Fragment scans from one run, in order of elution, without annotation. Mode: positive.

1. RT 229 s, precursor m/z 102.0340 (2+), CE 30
main peaks (>15%) at m/z 90.5260, 88.0234, 79.0181, 70.0128, 56.9649.
other peaks (<15%) at m/z 81.5209, 67.5102, 61.0075, 59.0606, 58.5048.

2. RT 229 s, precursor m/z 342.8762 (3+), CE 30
main peaks (>15%) at m/z 346.1513, 302.1995, 216.1239, 202.1083, 193.1387, 184.1344, 159.0663, 145.0502, 143.0947, 123.1174.

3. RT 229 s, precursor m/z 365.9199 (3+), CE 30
main peaks (>15%) at m/z 478.4550, 215.1531, 202.1096, 156.9806, 124.6547, 123.1176.

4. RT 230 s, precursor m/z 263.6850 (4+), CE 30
main peaks (>15%) at m/z 345.2395, 302.1968, 245.1505, 234.1785, 202.1080, 193.1388, 143.0943, 123.1172.
other peaks (<15%) at m/z 193.6400, 145.0493.

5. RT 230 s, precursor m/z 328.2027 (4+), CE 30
main peaks (>15%) at m/z 346.1564, 296.8608, 234.9042, 216.1245, 202.1079, 171.1265, 145.0499, 143.0952.

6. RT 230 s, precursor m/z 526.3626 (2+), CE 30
main peaks (>15%) at m/z 868.5540, 485.2870, 385.2720, 376.2687, 375.7652, 334.7284, 284.1871, 202.1084, 184.1705, 123.1173.

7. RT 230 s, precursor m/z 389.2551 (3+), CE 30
main peaks (>15%) at m/z 485.2899, 285.1857, 284.6847, 272.1735, 216.1242, 202.1083, 193.1393, 184.1337, 143.0943, 123.1175.

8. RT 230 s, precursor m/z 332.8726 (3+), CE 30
main peaks (>15%) at m/z 416.2306, 250.1559, 245.1508, 216.1238, 202.1082, 159.0662, 143.0946, 123.1173.
other peaks (<15%) at m/z 145.0504, 114.5657.

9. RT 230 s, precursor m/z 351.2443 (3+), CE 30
main peaks (>15%) at m/z 585.3768, 334.7291, 302.1971, 284.6867, 284.1852, 234.1805, 202.1083, 193.1389, 184.1692, 123.1170.

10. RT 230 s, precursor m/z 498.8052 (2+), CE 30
main peaks (>15%) at m/z 391.7465, 285.1870, 284.6844, 216.1237, 202.1078, 123.1171.
other peaks (<15%) at m/z 699.4145, 485.2856, 392.2483, 159.0661.

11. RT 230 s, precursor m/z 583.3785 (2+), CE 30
main peaks (>15%) at m/z 585.3763, 485.2850, 375.7684, 334.7294, 325.7220, 285.1839, 284.1852, 216.1237, 202.1081, 123.1174.

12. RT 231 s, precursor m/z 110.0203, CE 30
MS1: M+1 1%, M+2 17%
main peaks (>15%) at m/z 110.0203, 87.0042, 77.9989, 42.0340.
other peaks (<15%) at m/z 88.0044, 69.0701.

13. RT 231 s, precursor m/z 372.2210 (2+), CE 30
main peaks (>15%) at m/z 351.0362, 346.1525, 216.1241, 215.1159, 202.1083, 159.0669, 123.1172, 97.1312, 84.0807, 81.3276.

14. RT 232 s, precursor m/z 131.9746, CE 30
main peaks (>15%) at m/z 86.0966.
other peaks (<15%) at m/z 89.0023, 88.0046.

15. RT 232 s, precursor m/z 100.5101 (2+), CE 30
main peaks (>15%) at m/z 79.0179, 70.0129, 59.0605.
other peaks (<15%) at m/z 163.1768, 152.7171, 115.2195, 88.0240, 59.4392, 56.2978.

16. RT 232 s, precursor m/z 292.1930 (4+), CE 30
main peaks (>15%) at m/z 302.1975, 250.1542, 245.1500, 216.1241, 202.1081, 193.1391, 184.1339, 145.0501, 143.0946, 123.1173.

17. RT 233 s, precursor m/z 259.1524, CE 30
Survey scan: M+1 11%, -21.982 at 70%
main peaks (>15%) at m/z 259.1522.
other peaks (<15%) at m/z 202.1097, 165.8394, 157.1140, 123.1169, 82.9175, 81.0702, 58.0655.

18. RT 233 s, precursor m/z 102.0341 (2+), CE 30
main peaks (>15%) at m/z 90.5260, 88.0234, 79.0181, 70.0128, 67.5101, 56.9649.
other peaks (<15%) at m/z 81.5207, 79.5199, 58.5047.

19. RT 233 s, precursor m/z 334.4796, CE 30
main peaks (>15%) at m/z 229.8979, 202.1086, 193.9747, 193.1373, 162.1981, 123.1173, 102.0919, 85.9146, 81.0701.

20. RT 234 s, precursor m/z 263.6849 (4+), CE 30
main peaks (>15%) at m/z 345.2420, 324.2186, 302.1965, 284.1884, 202.1086, 193.6406, 193.1386, 184.1338, 143.0946, 123.1174.

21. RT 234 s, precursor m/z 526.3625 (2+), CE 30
main peaks (>15%) at m/z 868.5519, 485.2884, 476.3194, 385.2701, 375.7689, 334.7289, 284.1874, 202.1079, 184.1707, 123.1174.

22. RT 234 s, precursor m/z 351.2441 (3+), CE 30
main peaks (>15%) at m/z 485.2878, 334.7261, 314.0825, 302.1971, 284.1842, 202.1075, 193.6401, 193.1386, 184.1337, 123.1173.

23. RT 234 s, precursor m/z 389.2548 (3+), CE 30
main peaks (>15%) at m/z 601.5908, 302.2010, 216.1227, 202.1086, 157.1638, 123.1173.

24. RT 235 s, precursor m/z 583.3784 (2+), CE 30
main peaks (>15%) at m/z 963.2973, 485.2909, 375.7676, 284.1872, 278.2070, 216.1240, 202.1079, 184.1701, 172.0675, 123.1174.

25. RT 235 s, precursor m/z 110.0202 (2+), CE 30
main peaks (>15%) at m/z 131.9746, 113.9640, 110.0203, 98.5123, 89.5070, 87.0042, 77.9990.
other peaks (<15%) at m/z 154.9907, 99.5124, 88.0044.

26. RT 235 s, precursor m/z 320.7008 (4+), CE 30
main peaks (>15%) at m/z 1279.7961, 852.0433, 825.6295, 416.2250, 240.2929, 221.0776, 216.1237, 202.1083, 190.1255, 143.0948.

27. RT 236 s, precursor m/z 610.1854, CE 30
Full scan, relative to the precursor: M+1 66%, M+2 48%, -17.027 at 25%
main peaks (>15%) at m/z 419.0013, 356.0733, 355.0708, 299.0612, 285.0117, 281.0521, 239.0978, 167.0557, 73.0471, 72.0815.

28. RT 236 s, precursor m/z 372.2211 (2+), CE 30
main peaks (>15%) at m/z 360.1638, 346.1521, 216.1239, 202.1081, 193.1388, 159.0655, 123.1170, 102.0916.
other peaks (<15%) at m/z 89.0603, 81.0702.

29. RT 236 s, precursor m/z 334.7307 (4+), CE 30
main peaks (>15%) at m/z 460.7661, 344.9925, 321.5740, 302.1986, 285.1834, 284.6888, 202.1080, 194.7355, 193.1390, 143.0947.

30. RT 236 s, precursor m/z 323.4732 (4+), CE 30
main peaks (>15%) at m/z 466.0630, 366.6432, 334.7291, 319.4099, 285.1857, 262.1422, 202.1078, 193.1385, 171.1262.

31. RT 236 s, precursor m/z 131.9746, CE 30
main peaks (>15%) at m/z 86.0966.
other peaks (<15%) at m/z 89.9402, 89.0023, 88.0048.

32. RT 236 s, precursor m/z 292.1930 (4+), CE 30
main peaks (>15%) at m/z 302.1974, 250.1542, 245.1492, 216.1239, 202.1079, 193.1385, 145.0500, 143.0945, 123.1172.
other peaks (<15%) at m/z 184.1337.

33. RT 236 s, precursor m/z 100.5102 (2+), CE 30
main peaks (>15%) at m/z 88.0232, 79.0182, 60.0446, 59.0606, 55.0542.
other peaks (<15%) at m/z 191.9240, 164.6049, 123.0562, 55.6337, 50.3135.

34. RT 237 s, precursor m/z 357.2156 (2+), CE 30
main peaks (>15%) at m/z 250.1554, 216.1234, 202.1082, 159.0656, 143.0945, 123.1170.
other peaks (<15%) at m/z 416.2289, 217.1276, 184.1339, 81.0701.

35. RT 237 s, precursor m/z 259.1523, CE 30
main peaks (>15%) at m/z 259.1523, 202.1077, 123.1174.
other peaks (<15%) at m/z 179.2079, 171.1259, 143.0944, 102.0919, 81.0699, 66.0435.

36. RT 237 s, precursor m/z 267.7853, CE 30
main peaks (>15%) at m/z 203.0260, 202.1088, 193.1383, 186.9236, 147.5865, 143.5304, 143.0952.

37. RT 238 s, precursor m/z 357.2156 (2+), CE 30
main peaks (>15%) at m/z 250.6559, 250.1553, 216.1238, 202.1080, 184.1345, 159.0658, 143.5954, 143.0945, 123.1171, 81.0702.

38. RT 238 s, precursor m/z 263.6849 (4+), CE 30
main peaks (>15%) at m/z 345.2397, 302.1977, 284.1878, 216.2528, 202.1082, 193.6410, 193.1389, 189.1458, 143.0943, 123.1172.

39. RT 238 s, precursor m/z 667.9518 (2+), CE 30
main peaks (>15%) at m/z 667.9565, 521.0308, 476.3151, 385.2713, 375.7700, 360.8992, 321.8586, 296.0124, 184.1698, 168.9718.

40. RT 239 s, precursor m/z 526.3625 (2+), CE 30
main peaks (>15%) at m/z 868.5596, 526.3636, 485.2884, 385.2708, 375.7689, 334.7298, 285.1850, 202.1081, 184.1703, 123.1172.

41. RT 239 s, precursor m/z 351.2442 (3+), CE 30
main peaks (>15%) at m/z 433.5182, 209.4512, 202.1085, 193.1391, 175.5502, 139.7979, 123.1171.

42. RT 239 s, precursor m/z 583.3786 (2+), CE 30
main peaks (>15%) at m/z 239.7495, 216.1242, 202.1077, 123.1171.

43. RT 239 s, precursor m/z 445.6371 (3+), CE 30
main peaks (>15%) at m/z 734.6666, 585.3779, 334.7301, 284.1873, 202.1083, 170.5933.

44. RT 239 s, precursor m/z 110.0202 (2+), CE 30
main peaks (>15%) at m/z 131.9745, 113.9639, 110.0203, 98.5122, 89.5069, 87.0042, 77.9989.
other peaks (<15%) at m/z 154.9906, 99.5124, 88.0044.

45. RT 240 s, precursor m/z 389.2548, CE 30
main peaks (>15%) at m/z 202.1086, 193.1384, 123.1174, 102.0919.

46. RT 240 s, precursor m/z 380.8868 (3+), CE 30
main peaks (>15%) at m/z 216.1245, 202.1093, 182.9257, 167.3631, 143.0940, 123.1177.

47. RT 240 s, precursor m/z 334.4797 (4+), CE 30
main peaks (>15%) at m/z 903.6448, 359.4076, 302.1972, 285.1881, 284.6847, 264.6693, 202.1077, 193.1386, 181.1183, 143.0947.

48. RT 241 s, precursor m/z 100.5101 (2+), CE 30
main peaks (>15%) at m/z 79.0182, 70.0127, 59.0605, 56.9648.
other peaks (<15%) at m/z 159.5131, 121.4846, 88.0230, 52.1412, 49.5874.

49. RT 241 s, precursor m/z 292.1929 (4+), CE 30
main peaks (>15%) at m/z 999.0218, 364.7051, 245.1509, 202.1086, 193.1388, 143.0948, 123.1174.

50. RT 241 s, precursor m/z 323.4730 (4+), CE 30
main peaks (>15%) at m/z 651.5746, 335.5017, 295.8404, 239.4071, 202.1088, 182.4535, 171.6280, 171.1264, 143.6005, 143.0943.

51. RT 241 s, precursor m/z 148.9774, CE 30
main peaks (>15%) at m/z 133.9366, 126.9723, 121.0387, 121.0290, 59.0493.
other peaks (<15%) at m/z 108.0439.

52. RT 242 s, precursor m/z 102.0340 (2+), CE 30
main peaks (>15%) at m/z 90.5261, 88.0233, 79.0180, 70.0128, 56.9649.
other peaks (<15%) at m/z 99.5314, 81.5208, 67.5101, 59.0606, 58.5047.

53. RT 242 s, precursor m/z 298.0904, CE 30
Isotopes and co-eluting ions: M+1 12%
main peaks (>15%) at m/z 298.0913, 105.0057, 62.9037, 52.9449.

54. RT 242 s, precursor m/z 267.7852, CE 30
main peaks (>15%) at m/z 202.1086, 193.1387, 184.1357.

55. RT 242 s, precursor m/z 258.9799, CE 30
main peaks (>15%) at m/z 202.1082, 182.0449, 171.1260, 143.0951.

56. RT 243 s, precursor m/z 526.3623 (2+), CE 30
main peaks (>15%) at m/z 868.5547, 585.3795, 485.2875, 375.7669, 335.2333, 334.7283, 302.1964, 202.1083, 184.1705, 123.1170.

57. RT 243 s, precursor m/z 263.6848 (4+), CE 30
main peaks (>15%) at m/z 968.4822, 528.0721, 302.1983, 285.3597, 280.6719, 202.1084, 193.1391, 145.0490, 143.0947, 123.1169.

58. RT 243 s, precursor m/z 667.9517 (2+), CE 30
main peaks (>15%) at m/z 869.5678, 868.5526, 631.6054, 517.3561, 476.3168, 385.2717, 375.7709, 202.1081, 184.1709, 170.3321.

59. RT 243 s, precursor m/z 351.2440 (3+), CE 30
main peaks (>15%) at m/z 543.3754, 480.0307, 368.0632, 334.7286, 202.1080, 193.1399, 123.1176.

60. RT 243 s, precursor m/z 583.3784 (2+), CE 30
main peaks (>15%) at m/z 924.1108, 485.2893, 458.5111, 334.7311, 299.7211, 297.8853, 237.0317, 216.1245.

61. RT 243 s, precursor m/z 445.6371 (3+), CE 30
main peaks (>15%) at m/z 585.3755, 485.2884, 455.0497, 334.7293, 285.1839, 284.6854, 284.1859, 202.1079, 193.1404, 184.1702.

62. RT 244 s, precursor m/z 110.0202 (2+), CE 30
main peaks (>15%) at m/z 131.9746, 113.9639, 110.0203, 98.5123, 89.5069, 87.0042, 77.9989.
other peaks (<15%) at m/z 154.9907, 99.5124, 88.0044.

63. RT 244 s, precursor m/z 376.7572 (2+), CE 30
main peaks (>15%) at m/z 542.7303, 193.1395, 192.9405, 123.1175, 109.4209, 102.0919, 85.0509.

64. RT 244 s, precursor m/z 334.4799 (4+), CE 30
main peaks (>15%) at m/z 485.2872, 302.1978, 285.1853, 284.6839, 284.1881, 202.1081, 193.6410, 193.1389, 184.1338, 143.0947.

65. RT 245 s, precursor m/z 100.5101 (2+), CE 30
main peaks (>15%) at m/z 79.0180, 70.0127, 59.0606, 55.0543.
other peaks (<15%) at m/z 153.4404, 126.3882, 125.3849, 88.0229, 60.0448, 56.9650.

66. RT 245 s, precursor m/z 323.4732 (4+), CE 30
main peaks (>15%) at m/z 999.5207, 593.4791, 566.9683, 334.7293, 202.1080, 193.1394, 184.1364, 171.1265, 143.0955, 140.1444.

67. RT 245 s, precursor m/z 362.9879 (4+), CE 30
main peaks (>15%) at m/z 827.9473, 514.2017, 260.7470, 202.1076, 200.7888.

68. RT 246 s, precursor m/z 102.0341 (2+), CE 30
main peaks (>15%) at m/z 90.5260, 88.0234, 79.0181, 70.0128, 56.9649.
other peaks (<15%) at m/z 99.5316, 81.5209, 67.5101, 59.0605, 58.5047.

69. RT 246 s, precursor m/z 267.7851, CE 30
main peaks (>15%) at m/z 202.1078, 193.1391, 145.0506, 143.0946.

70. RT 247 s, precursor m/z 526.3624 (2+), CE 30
main peaks (>15%) at m/z 868.5583, 668.4264, 526.3644, 476.3194, 402.6645, 375.7679, 202.1086, 156.4638, 123.1175, 110.7687.

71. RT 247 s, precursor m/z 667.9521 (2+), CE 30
main peaks (>15%) at m/z 868.5460, 667.9583, 485.2907, 476.3161, 385.2718, 376.2686, 375.7708, 302.1965, 202.1083, 184.1699.

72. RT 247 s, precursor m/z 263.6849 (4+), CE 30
main peaks (>15%) at m/z 833.8328, 302.1987, 227.0233, 202.1088, 193.1395, 145.0508, 143.5957, 125.6024, 123.1171, 121.7244.

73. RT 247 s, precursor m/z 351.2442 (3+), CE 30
main peaks (>15%) at m/z 753.2463, 685.8696, 302.4746, 202.1084, 155.0909, 123.1175.

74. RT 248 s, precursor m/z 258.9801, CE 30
main peaks (>15%) at m/z 202.1089, 193.1384.

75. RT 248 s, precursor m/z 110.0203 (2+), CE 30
main peaks (>15%) at m/z 131.9746, 113.9639, 110.0203, 98.5123, 89.5069, 87.0042, 77.9989.
other peaks (<15%) at m/z 154.9906, 99.5124, 88.0044.

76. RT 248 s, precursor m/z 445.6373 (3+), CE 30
main peaks (>15%) at m/z 585.3840, 485.2836, 334.7285, 285.1861, 284.6852, 274.2846, 234.1785, 202.1082, 199.9503, 140.7511.

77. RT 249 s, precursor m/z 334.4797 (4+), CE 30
main peaks (>15%) at m/z 345.2367, 302.1975, 285.1877, 284.1855, 234.1794, 202.1082, 193.1393, 146.9874, 145.0505, 143.0946.

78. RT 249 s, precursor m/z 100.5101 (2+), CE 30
main peaks (>15%) at m/z 79.0182, 70.0129, 59.0606.
other peaks (<15%) at m/z 186.0246, 83.0862, 83.0125, 81.0059, 60.0447, 56.9651, 55.6454.

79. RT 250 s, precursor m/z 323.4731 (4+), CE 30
main peaks (>15%) at m/z 1252.7427, 967.2411, 284.6838, 202.1076, 193.1388, 184.1331, 171.1259, 143.0945.

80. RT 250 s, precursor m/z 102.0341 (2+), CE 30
main peaks (>15%) at m/z 90.5260, 88.0233, 79.0181, 70.0128, 67.5101, 56.9649.
other peaks (<15%) at m/z 99.5309, 81.5207, 59.0606, 58.5047.

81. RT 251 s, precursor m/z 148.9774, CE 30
main peaks (>15%) at m/z 135.9883, 126.9725, 121.0287, 108.0446, 79.9078.

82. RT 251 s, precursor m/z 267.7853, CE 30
main peaks (>15%) at m/z 243.1461, 226.2829, 202.1081, 193.1387, 184.1336, 181.9433, 145.0502, 143.0953.

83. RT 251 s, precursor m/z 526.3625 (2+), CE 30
main peaks (>15%) at m/z 1031.6223, 731.2761, 580.1293, 407.1553, 375.7701, 335.2318, 312.7178, 284.6846, 284.1859, 202.1089.

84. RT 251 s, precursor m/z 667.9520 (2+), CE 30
main peaks (>15%) at m/z 1151.7360, 869.5731, 868.5582, 517.3553, 476.3155, 385.2710, 375.7708, 302.1967, 202.1090, 184.1702.

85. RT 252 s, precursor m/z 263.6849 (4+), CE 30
main peaks (>15%) at m/z 917.6249, 387.2940, 302.1998, 258.6329, 233.6779, 202.1088, 193.1391, 145.0507, 143.5961, 123.1176.

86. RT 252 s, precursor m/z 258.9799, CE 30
main peaks (>15%) at m/z 238.0105, 202.1076, 171.1260, 148.3597.

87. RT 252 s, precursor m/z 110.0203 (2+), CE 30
main peaks (>15%) at m/z 131.9746, 113.9640, 110.0203, 98.5123, 89.5069, 87.0042, 77.9989.
other peaks (<15%) at m/z 154.9907, 99.5124, 88.0044.

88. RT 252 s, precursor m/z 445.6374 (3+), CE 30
main peaks (>15%) at m/z 585.3757, 485.2876, 335.2295, 334.7287, 284.1860, 234.1775, 230.4008, 202.1088, 188.8156, 145.5334.

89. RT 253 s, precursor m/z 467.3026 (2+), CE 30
main peaks (>15%) at m/z 775.8795, 357.3433, 212.6500, 208.2516, 179.7942, 152.4021, 147.0779, 118.1643, 112.9317, 104.3341.

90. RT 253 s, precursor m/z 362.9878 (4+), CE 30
main peaks (>15%) at m/z 723.1285, 634.2947, 312.5452, 224.6205, 216.1237, 202.1081, 193.1388.

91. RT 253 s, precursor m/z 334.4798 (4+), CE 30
main peaks (>15%) at m/z 345.2399, 302.1990, 299.2819, 285.1888, 284.6851, 284.1855, 202.1074, 193.1399, 184.1335, 143.0956.

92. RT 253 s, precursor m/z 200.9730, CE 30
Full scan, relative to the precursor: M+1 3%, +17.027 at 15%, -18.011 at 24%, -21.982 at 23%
main peaks (>15%) at m/z 155.9764, 114.9718, 102.0913, 58.0654, 57.0701.

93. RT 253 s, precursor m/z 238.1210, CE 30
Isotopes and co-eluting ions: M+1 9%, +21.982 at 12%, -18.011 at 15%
main peaks (>15%) at m/z 180.0776, 156.1387, 98.0967, 89.0600.

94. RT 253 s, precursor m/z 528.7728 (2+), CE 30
main peaks (>15%) at m/z 528.7711.
other peaks (<15%) at m/z 247.7689, 232.2639, 203.2901, 193.2623, 168.0927, 119.0214, 117.4898, 111.3504.

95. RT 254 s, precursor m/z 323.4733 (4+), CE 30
main peaks (>15%) at m/z 1173.3500, 949.9952, 202.1084, 181.6714, 171.1268, 143.0951.

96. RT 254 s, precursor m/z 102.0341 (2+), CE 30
main peaks (>15%) at m/z 102.0341, 90.5261, 88.0233, 81.5207, 79.0181, 70.0128, 56.9650.
other peaks (<15%) at m/z 99.5313, 67.5101, 59.0606.

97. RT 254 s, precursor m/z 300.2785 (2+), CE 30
main peaks (>15%) at m/z 486.4290, 461.4160, 460.4147, 263.7354, 140.1436.
other peaks (<15%) at m/z 374.3070, 348.2911, 347.2913, 300.2788, 264.2349.

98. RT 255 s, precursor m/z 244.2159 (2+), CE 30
main peaks (>15%) at m/z 348.2876, 207.6712, 140.1437, 58.0653.
other peaks (<15%) at m/z 374.3038, 180.0531, 65.1777, 58.9376.

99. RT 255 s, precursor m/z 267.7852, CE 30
main peaks (>15%) at m/z 248.9126, 202.1086, 193.1388, 166.5636, 143.0945.

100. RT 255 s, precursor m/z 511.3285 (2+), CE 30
main peaks (>15%) at m/z 676.1298, 298.6296, 292.5925, 271.3021, 146.7462, 134.8721, 133.0865.

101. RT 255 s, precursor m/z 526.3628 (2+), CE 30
main peaks (>15%) at m/z 773.1093, 585.3785, 565.6599, 375.7685, 357.1535, 334.7318, 267.0511, 215.1844, 202.1086, 187.8522.

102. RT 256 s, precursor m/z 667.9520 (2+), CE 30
main peaks (>15%) at m/z 617.9110, 517.3550, 476.8088, 476.3193, 385.2692, 376.2690, 284.1876, 202.1080, 184.1703, 166.1591.

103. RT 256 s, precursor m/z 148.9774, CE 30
main peaks (>15%) at m/z 126.9719, 123.9644, 121.0385, 121.0289, 93.0338.
other peaks (<15%) at m/z 112.8710.

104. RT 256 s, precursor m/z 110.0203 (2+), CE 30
main peaks (>15%) at m/z 131.9745, 113.9639, 110.0203, 98.5122, 89.5069, 87.0042, 77.9989.
other peaks (<15%) at m/z 154.9906, 99.5124, 88.0044.

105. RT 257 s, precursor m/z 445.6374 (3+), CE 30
main peaks (>15%) at m/z 994.4232, 382.1664, 334.7301, 293.2810, 234.7513, 210.5098, 203.0334, 202.1078, 158.1098.

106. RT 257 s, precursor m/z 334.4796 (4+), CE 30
main peaks (>15%) at m/z 345.2377, 317.8806, 284.6845, 202.1082, 193.1394, 143.0946.

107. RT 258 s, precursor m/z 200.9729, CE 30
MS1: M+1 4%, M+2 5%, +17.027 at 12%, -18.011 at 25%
main peaks (>15%) at m/z 154.0420, 140.1441, 114.9725, 102.0922, 58.0650.

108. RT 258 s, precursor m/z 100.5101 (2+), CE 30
main peaks (>15%) at m/z 79.0180, 59.0605.
other peaks (<15%) at m/z 102.0341, 90.5260, 88.0233, 83.0129, 72.0447, 60.0446, 55.0544, 55.0181.

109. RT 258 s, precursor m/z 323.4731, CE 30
main peaks (>15%) at m/z 202.1080, 143.8707, 143.0948, 128.1045, 123.1173, 102.0915, 96.9309, 82.1173, 81.0698.

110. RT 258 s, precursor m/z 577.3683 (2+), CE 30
main peaks (>15%) at m/z 1087.9237, 306.1071, 133.0860.

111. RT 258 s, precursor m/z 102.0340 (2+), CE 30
main peaks (>15%) at m/z 90.5260, 88.0232, 79.0180, 70.0127, 67.5100, 56.9650.
other peaks (<15%) at m/z 81.5208, 60.0446, 59.0605, 58.5047.

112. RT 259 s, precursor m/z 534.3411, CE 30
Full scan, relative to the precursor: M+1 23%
main peaks (>15%) at m/z 435.2721, 336.2048, 237.1352, 209.1398, 199.1449, 150.0736, 120.8553, 110.0717.

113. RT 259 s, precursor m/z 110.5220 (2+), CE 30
main peaks (>15%) at m/z 113.9639, 98.5122, 89.5069, 87.0042, 77.9989.
other peaks (<15%) at m/z 131.9745, 99.5124, 88.0044, 87.5056.

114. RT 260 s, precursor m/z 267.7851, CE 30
main peaks (>15%) at m/z 228.0302, 225.2368, 202.1081, 193.1391, 173.6094, 143.0950.

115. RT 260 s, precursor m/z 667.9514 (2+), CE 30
main peaks (>15%) at m/z 903.0956, 869.5360, 667.9503, 607.3035, 410.1866, 385.2754, 357.9249, 194.1267, 184.1712, 140.5613.

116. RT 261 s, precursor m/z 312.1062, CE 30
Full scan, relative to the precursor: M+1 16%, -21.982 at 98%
main peaks (>15%) at m/z 312.1074, 247.1032, 86.4086, 58.1419.

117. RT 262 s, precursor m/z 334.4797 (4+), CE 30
main peaks (>15%) at m/z 952.7136, 340.6002, 288.0305, 284.6866, 215.1367, 202.1082, 195.5235, 193.1396.

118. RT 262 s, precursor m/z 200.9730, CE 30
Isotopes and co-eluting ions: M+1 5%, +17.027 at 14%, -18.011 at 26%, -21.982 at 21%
main peaks (>15%) at m/z 114.9720, 103.8712, 52.8995.

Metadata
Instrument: Thermo Orbitrap Exploris 120
Run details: method: positive ion mode; group: thermophile; strain: isolate GR1; material: sterilized milk culture; treatment: thermophilic isolate inoculated, 55 C for 48 hours; chromatography: Reversed phase; ACQUITY UPLC HSS T3 (150 x 2.1mm,1.8um)
Study: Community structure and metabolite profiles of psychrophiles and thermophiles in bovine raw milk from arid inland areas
